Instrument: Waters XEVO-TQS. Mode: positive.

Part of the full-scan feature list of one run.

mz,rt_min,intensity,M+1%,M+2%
274.530,4.64,4.5e6,-,-
120.150,4.70,6.3e6,-,-
121.878,4.70,5.9e6,-,-
386.603,4.70,5.9e6,-,-
386.859,4.70,5.4e6,-,-
331.174,4.70,4.3e6,-,-
226.142,4.70,4.3e6,-,-
288.099,4.75,8.4e6,-,-
288.675,4.75,8.1e6,-,-
166.681,4.75,7.0e6,-,-
119.766,4.75,7.0e6,-,-
287.011,4.75,6.8e6,-,-
280.995,4.75,6.5e6,-,-
190.747,4.75,5.9e6,-,-
302.820,4.75,5.8e6,-,-
311.973,4.75,5.7e6,-,-
350.696,4.75,5.6e6,-,-
167.001,4.75,5.6e6,-,-
401.516,4.75,5.5e6,-,-
316.133,4.75,5.3e6,-,-
336.679,4.75,5.1e6,-,-
402.668,4.75,5.1e6,-,-
407.661,4.75,4.9e6,-,-
402.604,4.75,4.7e6,-,-
280.674,4.75,4.7e6,-,-
350.568,4.75,4.6e6,-,-
408.045,4.75,4.6e6,-,-
407.725,4.75,4.6e6,-,-
527.926,4.75,4.5e6,-,-
305.252,4.75,4.5e6,-,-
286.883,4.84,7.1e6,-,-
120.086,4.84,6.5e6,-,-
330.086,4.84,6.2e6,-,-
263.073,4.84,5.7e6,-,-
301.796,4.84,5.5e6,-,-
330.790,4.84,5.3e6,-,-
191.195,4.84,5.2e6,-,-
331.110,4.84,5.1e6,-,-
263.009,4.84,5.1e6,-,-
457.265,4.84,4.9e6,-,-
316.069,4.84,4.4e6,-,-
372.714,4.84,4.2e6,-,-
402.220,4.89,6.4e6,-,-
167.193,4.89,5.9e6,-,-
351.016,4.89,5.1e6,-,-
330.727,4.89,5.0e6,-,-
445.808,4.89,4.9e6,-,-
262.945,4.89,4.3e6,-,-
350.120,4.89,4.1e6,-,-
226.078,4.89,3.9e6,-,-
395.116,4.95,6.9e6,-,-
395.180,4.95,6.6e6,-,-
403.116,4.95,6.1e6,-,-
403.052,4.95,5.4e6,-,-
401.644,5.00,7.8e6,-,-
166.937,5.00,6.8e6,-,-
166.873,5.00,6.6e6,-,-
394.924,5.00,6.3e6,-,-
190.939,5.00,6.2e6,-,-
166.745,5.00,5.6e6,-,-
500.852,5.00,5.5e6,-,-
500.788,5.00,5.3e6,-,-
407.981,5.00,4.2e6,-,-
312.037,5.00,4.0e6,-,-
351.144,5.00,3.7e6,-,-
148.568,5.05,8.0e6,-,-
349.800,5.05,4.6e6,-,-
349.736,5.05,4.4e6,-,-
472.690,5.05,3.8e6,-,-
329.702,5.16,6.2e6,-,-
374.442,5.16,5.5e6,-,-
527.990,5.16,4.1e6,-,-
431.855,5.16,3.9e6,-,-
422.062,5.21,7.2e6,-,-
501.172,5.21,6.3e6,-,-
500.596,5.21,5.8e6,-,-
430.382,5.21,5.2e6,-,-
280.866,5.21,4.2e6,-,-
430.831,5.21,3.5e6,-,-
402.988,5.26,5.9e6,-,-
394.796,5.26,5.8e6,-,-
402.732,5.26,5.8e6,-,-
336.871,5.26,5.8e6,-,-
375.274,5.26,5.4e6,-,-
445.616,5.26,5.0e6,-,-
395.308,5.26,4.8e6,-,-
146.968,5.26,4.6e6,-,-
281.058,5.26,4.6e6,-,-
274.786,5.26,4.6e6,-,-
527.798,5.26,3.9e6,-,-
372.970,5.26,3.8e6,-,-
472.562,5.26,3.7e6,-,-
400.940,5.26,3.5e6,-,-
374.570,5.32,8.1e6,-,-
394.732,5.32,7.0e6,-,-
394.988,5.32,5.8e6,-,-
408.109,5.32,5.8e6,-,-
227.934,5.32,5.6e6,-,-
401.580,5.32,5.5e6,-,-
394.668,5.32,5.0e6,-,-
500.660,5.32,4.9e6,-,-
386.667,5.32,4.8e6,-,-
403.180,5.32,4.6e6,-,-
349.992,5.32,4.5e6,-,-
386.603,5.32,4.0e6,-,-
350.120,5.32,3.9e6,-,-
402.540,5.32,3.3e6,-,-
395.244,5.37,6.0e6,-,-
230.558,5.37,5.8e6,-,-
500.980,5.37,5.7e6,-,-
501.108,5.37,5.5e6,-,-
230.494,5.37,4.4e6,-,-
346.280,5.37,4.1e6,-,-
331.239,5.37,4.1e6,-,-
473.138,5.37,4.1e6,-,-
361.193,5.37,3.8e6,-,-
329.574,5.37,3.7e6,-,-
345.448,5.37,3.6e6,-,-
291.043,5.37,2.9e6,-,-
394.604,5.42,6.4e6,-,-
445.744,5.42,5.5e6,-,-
528.054,5.42,4.9e6,-,-
445.680,5.42,4.6e6,-,-
501.236,5.42,4.1e6,-,-
315.877,5.42,4.0e6,-,-
225.758,5.42,3.9e6,-,-
227.870,5.42,3.9e6,-,-
527.734,5.42,3.7e6,-,-
431.151,5.42,3.6e6,-,-
445.488,5.42,3.5e6,-,-
227.806,5.42,3.2e6,-,-
149.208,5.47,7.1e6,-,-
394.860,5.47,6.4e6,-,-
445.872,5.47,6.1e6,-,-
421.550,5.47,5.3e6,-,-
446.064,5.47,5.2e6,-,-
345.512,5.47,5.1e6,-,-
386.539,5.47,5.1e6,-,-
501.044,5.47,5.0e6,-,-
431.791,5.47,4.2e6,-,-
260.641,5.47,4.0e6,-,-
394.540,5.47,3.5e6,-,-
167.257,5.47,3.3e6,-,-
344.872,5.47,3.2e6,-,-
421.998,5.53,7.5e6,-,-
421.742,5.53,7.0e6,-,-
446.000,5.53,5.7e6,-,-
446.128,5.53,4.8e6,-,-
457.137,5.53,4.4e6,-,-
260.705,5.53,4.2e6,-,-
337.191,5.53,4.2e6,-,-
228.062,5.53,3.4e6,-,-
431.086,5.53,3.4e6,-,-
315.685,5.53,3.1e6,-,-
421.934,5.58,7.2e6,-,-
422.318,5.58,4.9e6,-,-
500.724,5.58,4.6e6,-,-
430.958,5.58,4.3e6,-,-
261.089,5.58,3.9e6,-,-
263.073,5.58,3.7e6,-,-
226.014,5.58,3.7e6,-,-
422.190,5.63,6.9e6,-,-
445.936,5.63,6.1e6,-,-
431.983,5.63,3.9e6,-,-
431.023,5.63,3.7e6,-,-
432.111,5.63,3.5e6,-,-
331.559,5.63,3.5e6,-,-
421.806,5.68,6.9e6,-,-
262.689,5.68,3.7e6,-,-
274.658,5.68,3.6e6,-,-
421.486,5.68,3.4e6,-,-
431.663,5.68,3.0e6,-,-
500.916,5.74,5.8e6,-,-
473.010,5.74,3.9e6,-,-
446.256,5.74,3.7e6,-,-
312.229,5.74,3.6e6,-,-
303.204,5.74,3.4e6,-,-
571.834,5.74,3.2e6,-,-
349.928,5.79,4.8e6,-,-
350.056,5.79,4.6e6,-,-
349.672,5.79,4.4e6,-,-
446.192,5.79,4.1e6,-,-
274.850,5.79,3.5e6,-,-
312.101,5.79,3.5e6,-,-
227.998,5.84,4.3e6,-,-
386.795,5.84,3.9e6,-,-
386.859,5.84,3.2e6,-,-
401.452,5.90,3.2e6,-,-
395.372,5.90,3.0e6,-,-
572.026,5.90,2.7e6,-,-
350.184,5.95,3.7e6,-,-
445.552,6.00,5.5e6,-,-
304.676,6.00,3.4e6,-,-
826.766,6.05,4.8e6,-,-
787.915,6.11,5.8e6,-,-
830.286,6.11,5.3e6,-,-
819.726,6.21,6.8e6,-,-
276.834,6.26,3.3e6,-,-
500.596,6.26,3.2e6,-,-
314.853,6.26,3.1e6,-,-
